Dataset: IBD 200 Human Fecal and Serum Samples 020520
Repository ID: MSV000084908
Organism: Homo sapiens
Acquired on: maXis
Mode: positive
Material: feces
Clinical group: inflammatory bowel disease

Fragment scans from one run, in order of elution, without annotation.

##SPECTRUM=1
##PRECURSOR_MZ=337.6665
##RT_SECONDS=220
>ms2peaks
120.078 <100>
207.050 <77>
177.103 <74>
240.111 <62>
321.120 <58>
271.136 <48>
136.074 <48>
337.668 <48>
237.097 <47>
262.126 <47>
330.917 <44>
280.908 <43>
277.091 <39>
138.090 <39>
315.154 <37>
203.089 <36>
164.945 <35>
335.147 <35>
END

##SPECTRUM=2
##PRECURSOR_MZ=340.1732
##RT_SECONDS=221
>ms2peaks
340.173 <100>
337.670 <24>
257.960 <18>
END

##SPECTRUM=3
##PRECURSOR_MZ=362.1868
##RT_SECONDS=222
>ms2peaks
362.188 <100>
359.688 <11>
338.172 <3>
196.085 <3>
89.059 <3>
337.679 <3>
360.184 <3>
346.119 <3>
177.108 <3>
202.139 <3>
END

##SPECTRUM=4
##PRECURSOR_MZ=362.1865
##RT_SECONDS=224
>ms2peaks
362.188 <100>
344.102 <59>
120.077 <36>
346.118 <28>
338.904 <23>
332.140 <22>
359.172 <22>
320.888 <19>
284.874 <19>
END

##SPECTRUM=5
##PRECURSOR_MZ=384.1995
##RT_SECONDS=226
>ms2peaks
384.201 <100>
381.695 <9>
382.196 <5>
89.058 <3>
381.196 <3>
133.083 <2>
288.963 <2>
105.065 <2>
365.146 <2>
136.074 <2>
294.900 <2>
371.220 <2>
END

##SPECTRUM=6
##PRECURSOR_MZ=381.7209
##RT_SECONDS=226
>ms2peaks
89.057 <100>
120.079 <58>
218.095 <58>
335.122 <52>
317.107 <51>
205.093 <33>
284.131 <33>
240.106 <31>
277.092 <29>
262.126 <27>
229.090 <23>
293.136 <23>
END

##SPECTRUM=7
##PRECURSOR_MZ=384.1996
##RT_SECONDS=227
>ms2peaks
384.201 <100>
381.696 <6>
382.193 <4>
355.138 <4>
91.052 <3>
348.161 <3>
251.055 <2>
164.072 <2>
295.196 <2>
END

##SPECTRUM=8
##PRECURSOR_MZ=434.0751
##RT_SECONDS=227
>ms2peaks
416.067 <100>
434.079 <73>
354.119 <37>
417.071 <25>
120.076 <6>
208.100 <6>
273.085 <6>
253.034 <5>
295.073 <5>
418.058 <5>
272.078 <5>
285.123 <5>
END

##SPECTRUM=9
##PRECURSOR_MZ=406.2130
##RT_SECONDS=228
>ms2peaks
406.215 <100>
403.709 <4>
403.211 <3>
89.058 <3>
404.211 <2>
133.083 <1>
144.074 <1>
265.155 <1>
118.017 <1>
218.979 <1>
256.032 <1>
END

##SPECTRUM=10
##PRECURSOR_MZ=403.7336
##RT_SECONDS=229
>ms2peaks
177.110 <100>
381.192 <70>
166.087 <63>
133.082 <62>
144.072 <53>
189.063 <46>
122.063 <41>
153.051 <38>
359.179 <38>
381.693 <38>
284.133 <37>
365.135 <36>
END

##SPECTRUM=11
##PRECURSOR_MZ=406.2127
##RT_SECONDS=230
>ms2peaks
406.216 <100>
403.714 <5>
89.059 <3>
403.211 <3>
133.084 <2>
177.112 <2>
311.141 <2>
240.116 <1>
343.160 <1>
404.217 <1>
304.096 <1>
284.137 <1>
387.137 <1>
263.134 <1>
321.033 <1>
END

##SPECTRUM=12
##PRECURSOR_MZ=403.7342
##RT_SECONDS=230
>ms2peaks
133.084 <100>
177.110 <44>
240.109 <40>
218.099 <32>
321.124 <25>
341.146 <24>
342.879 <24>
387.095 <22>
286.161 <22>
END

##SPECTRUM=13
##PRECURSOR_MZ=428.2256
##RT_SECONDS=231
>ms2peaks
428.229 <100>
425.721 <6>
425.217 <6>
133.082 <1>
166.089 <1>
426.220 <1>
177.108 <1>
89.058 <1>
180.100 <1>
144.074 <1>
END

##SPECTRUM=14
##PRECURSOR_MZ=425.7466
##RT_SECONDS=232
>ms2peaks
180.099 <100>
303.167 <52>
89.059 <31>
144.075 <21>
403.215 <12>
133.084 <11>
86.095 <11>
177.112 <9>
218.097 <8>
240.108 <8>
347.121 <8>
403.719 <8>
166.086 <7>
309.094 <6>
235.103 <6>
321.120 <6>
END

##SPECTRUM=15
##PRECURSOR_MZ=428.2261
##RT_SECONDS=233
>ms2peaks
428.229 <100>
425.718 <8>
425.217 <5>
133.085 <3>
89.058 <2>
426.231 <2>
144.074 <1>
166.085 <1>
303.165 <1>
310.071 <1>
120.078 <1>
403.211 <1>
175.084 <1>
349.133 <1>
211.045 <1>
END

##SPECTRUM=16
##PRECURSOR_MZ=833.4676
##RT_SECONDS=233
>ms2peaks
833.474 <100>
645.009 <2>
END

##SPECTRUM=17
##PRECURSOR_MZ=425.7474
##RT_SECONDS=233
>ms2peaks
180.099 <100>
303.169 <99>
304.170 <77>
89.059 <55>
133.085 <47>
144.074 <38>
208.098 <38>
262.120 <28>
403.717 <27>
374.885 <21>
384.226 <21>
222.035 <21>
120.076 <20>
322.978 <20>
343.085 <19>
181.105 <19>
END

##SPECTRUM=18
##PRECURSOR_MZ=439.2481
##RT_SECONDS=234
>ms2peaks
89.058 <100>
133.083 <90>
144.074 <53>
177.111 <37>
221.136 <29>
166.087 <23>
134.088 <19>
317.149 <16>
188.101 <12>
178.114 <10>
391.190 <9>
87.042 <7>
347.167 <7>
309.191 <6>
222.142 <6>
436.218 <6>
122.063 <5>
375.200 <5>
231.997 <5>
327.195 <5>
239.146 <5>
324.948 <5>
392.185 <5>
435.213 <5>
419.230 <5>
437.227 <5>
265.160 <4>
360.393 <4>
END

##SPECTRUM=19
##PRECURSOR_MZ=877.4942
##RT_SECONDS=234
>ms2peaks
877.499 <100>
873.541 <2>
END

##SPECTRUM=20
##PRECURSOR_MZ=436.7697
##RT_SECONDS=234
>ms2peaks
89.058 <100>
133.083 <75>
177.111 <55>
144.074 <54>
166.087 <30>
221.135 <20>
435.219 <12>
239.143 <9>
347.164 <9>
243.125 <9>
265.169 <8>
210.111 <7>
180.095 <7>
344.977 <6>
273.103 <6>
END

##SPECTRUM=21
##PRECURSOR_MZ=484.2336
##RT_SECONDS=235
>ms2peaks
450.239 <100>
450.746 <41>
458.226 <23>
458.723 <20>
233.069 <15>
482.293 <9>
436.219 <6>
207.054 <6>
436.712 <6>
303.173 <6>
482.252 <6>
459.230 <5>
414.197 <5>
208.087 <5>
277.090 <5>
147.115 <5>
348.152 <5>
END

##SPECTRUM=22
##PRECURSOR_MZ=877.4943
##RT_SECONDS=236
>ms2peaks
877.500 <100>
778.445 <3>
END

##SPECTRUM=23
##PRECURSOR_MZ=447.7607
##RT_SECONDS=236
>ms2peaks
133.083 <100>
89.057 <71>
303.166 <48>
145.130 <31>
386.856 <29>
387.948 <29>
389.140 <26>
326.896 <26>
362.751 <26>
END

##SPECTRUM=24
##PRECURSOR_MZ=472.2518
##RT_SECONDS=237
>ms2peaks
472.255 <100>
469.247 <5>
469.749 <4>
229.151 <3>
181.094 <1>
133.084 <1>
470.249 <1>
89.058 <1>
166.087 <1>
144.073 <1>
177.110 <1>
70.064 <1>
END

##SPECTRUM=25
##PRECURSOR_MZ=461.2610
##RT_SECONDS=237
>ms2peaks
133.083 <100>
89.057 <60>
177.110 <53>
144.074 <34>
166.086 <28>
221.135 <17>
188.101 <13>
122.060 <10>
90.061 <9>
131.071 <7>
331.168 <6>
102.065 <5>
134.083 <4>
419.220 <4>
111.069 <4>
123.869 <4>
178.115 <4>
87.040 <4>
393.211 <3>
159.089 <3>
117.089 <3>
329.179 <3>
391.186 <3>
222.140 <3>
403.063 <3>
423.360 <3>
END

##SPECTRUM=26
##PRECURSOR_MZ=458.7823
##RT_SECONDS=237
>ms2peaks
133.084 <100>
89.057 <63>
177.109 <44>
144.075 <35>
221.137 <24>
457.230 <16>
166.086 <15>
287.141 <11>
331.167 <8>
232.124 <7>
122.065 <7>
419.241 <7>
131.065 <7>
245.186 <7>
124.078 <6>
73.028 <6>
188.101 <6>
175.092 <6>
111.071 <5>
243.122 <5>
197.126 <5>
102.065 <5>
441.130 <5>
150.968 <5>
END

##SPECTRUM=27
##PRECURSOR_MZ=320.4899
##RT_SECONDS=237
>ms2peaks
303.075 <100>
217.038 <20>
304.077 <15>
258.112 <10>
275.081 <9>
251.077 <9>
229.073 <6>
262.036 <6>
189.046 <5>
305.123 <4>
230.117 <4>
257.071 <4>
109.098 <4>
208.967 <4>
263.043 <4>
205.091 <4>
257.125 <4>
240.112 <3>
END

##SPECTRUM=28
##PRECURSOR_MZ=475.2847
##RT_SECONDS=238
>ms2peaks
472.254 <100>
472.758 <83>
229.152 <26>
473.256 <20>
120.078 <10>
70.063 <7>
473.761 <4>
230.157 <3>
219.141 <3>
183.150 <3>
181.095 <3>
121.081 <2>
342.144 <2>
116.068 <2>
309.077 <2>
263.150 <2>
363.154 <2>
END

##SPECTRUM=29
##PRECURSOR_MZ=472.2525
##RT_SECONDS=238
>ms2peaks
472.255 <100>
229.151 <11>
469.246 <6>
181.097 <4>
469.752 <4>
133.084 <4>
89.057 <3>
144.072 <2>
177.109 <2>
328.159 <2>
470.250 <1>
120.079 <1>
124.078 <1>
166.084 <1>
178.112 <1>
183.143 <1>
187.145 <1>
70.063 <1>
102.070 <1>
329.171 <1>
221.134 <1>
330.159 <1>
376.224 <1>
END

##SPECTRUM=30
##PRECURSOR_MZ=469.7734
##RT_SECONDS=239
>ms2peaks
133.083 <100>
89.059 <55>
181.093 <33>
124.078 <27>
177.108 <18>
144.076 <15>
155.098 <13>
102.068 <12>
131.069 <11>
87.043 <10>
130.083 <9>
328.158 <8>
129.049 <8>
188.097 <8>
146.092 <7>
80.054 <7>
178.106 <7>
73.027 <7>
180.100 <7>
329.163 <7>
134.086 <7>
182.097 <6>
467.222 <6>
173.106 <6>
199.125 <6>
453.251 <6>
END

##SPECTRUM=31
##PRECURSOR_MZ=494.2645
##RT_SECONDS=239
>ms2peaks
494.268 <100>
491.261 <5>
133.083 <2>
491.761 <2>
144.075 <1>
166.087 <1>
177.110 <1>
89.057 <1>
188.100 <1>
210.112 <1>
492.263 <1>
492.763 <1>
END

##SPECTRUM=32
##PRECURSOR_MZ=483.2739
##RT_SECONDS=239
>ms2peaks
133.084 <100>
89.058 <79>
177.110 <62>
144.075 <57>
166.087 <43>
434.205 <21>
221.135 <14>
188.100 <13>
210.114 <13>
175.093 <10>
178.112 <10>
435.217 <9>
134.089 <8>
122.063 <7>
265.162 <7>
483.269 <6>
283.169 <6>
309.191 <5>
329.137 <5>
232.126 <5>
419.212 <5>
222.136 <5>
102.065 <4>
206.114 <4>
481.248 <4>
391.198 <4>
284.182 <4>
254.133 <4>
END

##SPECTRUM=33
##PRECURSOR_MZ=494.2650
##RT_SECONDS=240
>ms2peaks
494.269 <100>
491.259 <3>
491.761 <3>
492.261 <2>
144.075 <1>
133.084 <1>
166.086 <1>
89.057 <1>
188.099 <1>
177.109 <1>
END

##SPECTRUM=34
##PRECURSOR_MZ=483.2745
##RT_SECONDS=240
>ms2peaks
133.083 <100>
177.110 <71>
144.075 <67>
89.058 <63>
166.088 <44>
434.209 <29>
221.136 <24>
188.101 <20>
210.112 <16>
435.215 <15>
134.088 <9>
232.129 <8>
124.079 <7>
111.070 <7>
483.267 <6>
481.241 <6>
178.109 <6>
135.090 <6>
287.146 <5>
253.090 <4>
305.154 <4>
87.040 <4>
403.189 <4>
265.163 <4>
117.090 <4>
447.049 <4>
351.162 <4>
375.187 <4>
END

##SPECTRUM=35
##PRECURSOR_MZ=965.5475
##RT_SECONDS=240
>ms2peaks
965.552 <100>
811.220 <3>
END

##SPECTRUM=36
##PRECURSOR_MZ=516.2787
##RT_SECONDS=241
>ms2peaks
516.282 <100>
513.270 <3>
513.775 <3>
144.074 <1>
166.087 <1>
133.084 <1>
514.281 <1>
89.057 <1>
END

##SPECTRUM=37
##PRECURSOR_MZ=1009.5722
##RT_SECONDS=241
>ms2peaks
1009.577 <100>
END

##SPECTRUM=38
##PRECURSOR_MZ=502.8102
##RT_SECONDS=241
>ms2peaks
133.084 <100>
89.058 <81>
144.074 <69>
177.110 <50>
166.087 <43>
188.100 <23>
221.136 <21>
501.255 <20>
131.068 <11>
117.091 <8>
134.088 <8>
124.075 <8>
232.126 <6>
155.094 <6>
309.190 <5>
122.061 <5>
102.067 <5>
210.116 <5>
239.142 <5>
87.041 <4>
107.068 <4>
470.188 <4>
283.173 <3>
199.090 <3>
342.915 <3>
178.115 <3>
419.224 <3>
246.070 <3>
END

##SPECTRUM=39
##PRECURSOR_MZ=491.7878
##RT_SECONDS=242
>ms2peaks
133.084 <100>
89.058 <75>
102.065 <35>
177.109 <29>
124.077 <28>
80.053 <12>
155.096 <12>
111.072 <11>
146.093 <10>
87.044 <9>
221.139 <9>
239.145 <7>
73.028 <6>
352.137 <5>
403.839 <5>
135.095 <5>
270.942 <4>
237.121 <4>
489.174 <4>
END

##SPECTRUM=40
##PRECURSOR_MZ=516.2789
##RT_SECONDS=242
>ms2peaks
516.281 <100>
513.272 <4>
513.775 <3>
133.084 <2>
514.272 <2>
89.058 <1>
177.110 <1>
144.074 <1>
124.079 <1>
166.086 <1>
210.112 <1>
END

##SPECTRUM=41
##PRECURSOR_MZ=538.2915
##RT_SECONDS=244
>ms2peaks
538.295 <100>
535.286 <4>
535.788 <3>
133.083 <1>
166.086 <1>
89.058 <1>
144.074 <1>
536.289 <1>
177.110 <1>
232.127 <1>
END

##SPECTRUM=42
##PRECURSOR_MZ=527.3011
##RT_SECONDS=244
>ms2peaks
133.083 <100>
144.075 <91>
89.058 <78>
166.087 <52>
177.110 <48>
188.100 <37>
221.136 <24>
254.137 <13>
210.116 <11>
131.069 <9>
178.111 <9>
283.170 <9>
232.128 <7>
134.087 <6>
309.183 <5>
199.091 <5>
80.053 <5>
347.166 <5>
412.317 <4>
523.271 <4>
261.127 <4>
349.183 <4>
146.092 <4>
463.243 <4>
239.099 <4>
73.065 <4>
175.093 <3>
375.202 <3>
END

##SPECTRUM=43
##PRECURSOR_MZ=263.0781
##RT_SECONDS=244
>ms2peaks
204.030 <100>
245.069 <55>
263.079 <22>
217.074 <14>
205.033 <12>
148.040 <10>
177.081 <10>
176.036 <9>
203.020 <8>
246.071 <6>
222.041 <6>
169.073 <5>
189.079 <4>
149.062 <4>
194.044 <3>
166.051 <3>
147.032 <3>
121.030 <3>
176.068 <2>
191.059 <2>
157.076 <2>
206.036 <2>
203.058 <2>
172.054 <2>
150.020 <2>
175.063 <2>
122.036 <2>
216.064 <2>
END

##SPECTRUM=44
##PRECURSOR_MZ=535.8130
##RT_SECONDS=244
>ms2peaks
133.083 <100>
144.074 <89>
188.100 <82>
166.086 <52>
89.058 <48>
177.109 <34>
210.112 <33>
232.126 <18>
221.134 <17>
87.042 <17>
199.092 <17>
134.086 <16>
464.148 <13>
331.173 <12>
494.268 <12>
265.166 <11>
END

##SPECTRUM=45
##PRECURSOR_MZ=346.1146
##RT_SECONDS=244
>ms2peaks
328.107 <100>
217.038 <90>
346.116 <75>
287.066 <53>
218.042 <20>
216.030 <13>
235.048 <13>
258.063 <13>
286.059 <12>
329.111 <9>
206.079 <7>
259.068 <7>
189.045 <6>
305.076 <6>
288.067 <5>
120.077 <5>
234.042 <5>
199.072 <5>
260.962 <4>
END

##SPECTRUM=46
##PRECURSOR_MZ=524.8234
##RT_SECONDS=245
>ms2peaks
133.084 <100>
144.073 <70>
89.058 <67>
177.109 <46>
166.086 <41>
221.138 <37>
523.272 <22>
188.099 <22>
131.071 <10>
102.065 <8>
508.273 <8>
265.165 <8>
479.251 <7>
375.201 <7>
210.109 <7>
232.139 <7>
509.275 <6>
229.151 <6>
478.188 <6>
239.162 <5>
508.205 <5>
199.094 <5>
END

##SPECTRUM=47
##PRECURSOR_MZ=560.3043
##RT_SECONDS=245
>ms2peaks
560.308 <100>
557.301 <4>
133.083 <2>
557.802 <2>
144.073 <2>
89.058 <1>
166.086 <1>
177.110 <1>
188.099 <1>
558.304 <1>
END

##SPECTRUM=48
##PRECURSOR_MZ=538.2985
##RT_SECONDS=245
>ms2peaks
538.295 <100>
133.083 <50>
89.058 <27>
177.109 <23>
102.065 <15>
124.079 <14>
155.098 <11>
221.136 <7>
146.091 <5>
199.122 <4>
111.069 <4>
73.028 <4>
80.052 <3>
87.044 <3>
535.784 <3>
178.113 <3>
535.280 <2>
142.089 <2>
131.074 <2>
283.172 <2>
265.158 <1>
175.095 <1>
210.114 <1>
168.109 <1>
241.150 <1>
120.079 <1>
144.072 <1>
134.092 <1>
END

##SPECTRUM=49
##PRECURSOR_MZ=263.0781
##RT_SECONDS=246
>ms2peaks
204.031 <100>
245.070 <55>
263.079 <31>
205.034 <18>
217.074 <15>
148.039 <13>
177.081 <12>
176.037 <10>
203.026 <9>
246.071 <9>
169.073 <6>
218.079 <5>
149.049 <5>
177.020 <4>
132.927 <4>
222.041 <4>
160.963 <3>
148.898 <3>
203.062 <3>
115.021 <3>
216.063 <3>
200.050 <3>
98.973 <3>
179.025 <3>
END

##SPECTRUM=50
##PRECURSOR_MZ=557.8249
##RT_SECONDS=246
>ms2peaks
166.087 <100>
89.058 <97>
144.075 <84>
188.101 <84>
133.084 <71>
221.137 <37>
177.110 <30>
232.127 <29>
254.141 <21>
122.062 <21>
210.116 <20>
131.067 <18>
283.173 <16>
67.015 <15>
90.062 <14>
549.816 <14>
388.885 <12>
556.281 <11>
555.287 <11>
439.226 <10>
328.163 <10>
413.141 <9>
430.924 <9>
END

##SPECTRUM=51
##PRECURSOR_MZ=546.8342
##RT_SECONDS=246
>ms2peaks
133.083 <100>
89.057 <74>
144.074 <67>
166.087 <52>
177.110 <38>
188.100 <34>
545.291 <22>
221.136 <19>
134.086 <12>
283.172 <10>
210.112 <10>
199.125 <8>
265.164 <8>
122.061 <8>
303.169 <7>
155.095 <7>
175.094 <7>
146.089 <6>
222.139 <6>
375.195 <6>
131.066 <5>
388.184 <5>
525.294 <5>
80.051 <5>
239.149 <5>
309.186 <4>
88.046 <4>
532.268 <4>
END
